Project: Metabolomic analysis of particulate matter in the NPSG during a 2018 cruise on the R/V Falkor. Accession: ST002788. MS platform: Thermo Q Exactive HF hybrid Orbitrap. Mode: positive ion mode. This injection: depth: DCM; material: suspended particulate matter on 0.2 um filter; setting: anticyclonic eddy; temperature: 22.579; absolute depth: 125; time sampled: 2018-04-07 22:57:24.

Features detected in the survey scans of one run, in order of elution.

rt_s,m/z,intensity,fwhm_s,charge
1052,99.092,3.9e4,34,-
1052,183.034,3.8e4,27,-
1053,154.005,4.3e4,53,-
1054,496.918,4.4e4,108,-
1055,272.186,3.8e4,9,-
1056,95.049,7.5e4,13,-
1056,241.004,4.1e4,54,-
1056,62.982,1.1e5,5,-
1056,126.103,5.8e4,12,-
1056,113.096,3.9e4,111,-
1058,94.546,2.5e5,18,-
1059,95.050,6.7e4,16,-
1059,292.139,4.0e4,31,-
1060,269.011,2.5e5,354,-
1060,200.042,1.7e5,359,-
1060,222.057,1.0e5,338,-
1061,185.154,4.0e4,51,-
1063,228.160,4.7e4,34,-
1063,196.097,3.9e4,28,-
1064,149.082,3.9e4,10,-
1066,374.217,4.0e4,34,-
1066,142.048,4.0e4,7,-
1067,103.087,2.9e5,4,-
1067,109.076,2.9e5,4,-
1067,115.087,2.9e5,4,-
1067,219.989,2.6e5,4,-
1067,113.071,2.4e5,4,-
1067,140.082,2.4e5,4,-
1067,127.087,2.2e5,4,-
1067,95.061,2.0e5,4,-
1067,131.082,2.0e5,5,-
1067,120.973,1.9e5,4,-
1067,112.087,1.9e5,5,-
1067,272.970,1.9e5,4,-
1067,122.072,1.6e5,5,-
1067,85.077,1.4e5,4,-
1067,131.118,1.2e5,382,-
1067,117.103,1.0e5,4,-
1067,166.098,9.1e4,6,-
1067,152.082,9.1e4,5,-
1067,138.066,7.7e4,8,-
1067,139.087,7.0e4,23,-
1067,187.144,5.7e4,267,-
1067,195.088,5.1e4,171,-
1067,165.114,4.6e4,9,-
1067,135.067,4.3e4,12,-
1067,138.055,3.9e4,20,-
1067,84.012,2.0e5,379,-
1067,115.557,4.5e4,11,-
1069,145.934,5.5e4,153,-
1069,173.117,4.0e4,23,-
1070,143.011,1.3e5,378,-
1070,143.067,4.8e4,123,-
1070,140.107,4.0e4,33,-
1070,311.185,3.9e4,11,-
1071,192.062,1.7e5,371,-
1072,198.149,5.0e4,89,-
1074,94.546,2.9e5,8,-
1075,352.233,3.8e4,16,-
1077,140.015,4.2e4,57,-
1077,171.959,9.1e4,280,-
1078,160.012,7.0e4,57,-
1078,95.049,6.6e4,7,-
1078,299.149,4.1e4,60,-
1078,241.155,3.8e4,125,-
1079,94.546,2.4e5,22,-
1079,251.128,5.1e4,13,-
1079,280.176,4.4e4,29,-
1081,242.020,5.3e4,213,-
1081,247.960,4.5e4,87,-
1083,95.049,7.0e4,7,-
1084,99.092,3.8e4,11,-
1084,261.133,3.8e4,25,-
1085,176.026,4.7e4,21,-
1085,154.123,4.6e4,122,-
1085,114.956,3.8e4,51,-
1086,224.128,4.0e4,48,-
1087,186.961,4.1e4,40,-
1088,328.978,7.2e4,335,-
1090,240.998,1.2e5,355,-
1090,95.049,6.5e4,6,-
1090,154.005,4.5e4,98,-
1091,314.002,1.3e5,298,-
1092,169.046,7.1e4,336,-
1092,231.123,4.1e4,9,-
1094,143.055,6.4e4,370,-
1096,142.054,2.0e5,377,-
1096,95.049,5.9e4,5,-
1097,143.070,3.9e4,62,-
1098,177.055,4.1e4,27,-
1098,414.981,4.8e4,123,-
1098,142.123,4.6e4,206,-
1099,238.035,3.8e4,21,-
1099,212.938,3.8e4,11,-
1101,158.015,1.9e5,306,-
1101,228.159,4.1e4,30,-
1107,132.965,3.9e4,102,-
1107,154.948,3.8e4,24,-
1110,95.546,4.5e4,34,-
1111,95.049,5.7e4,7,-
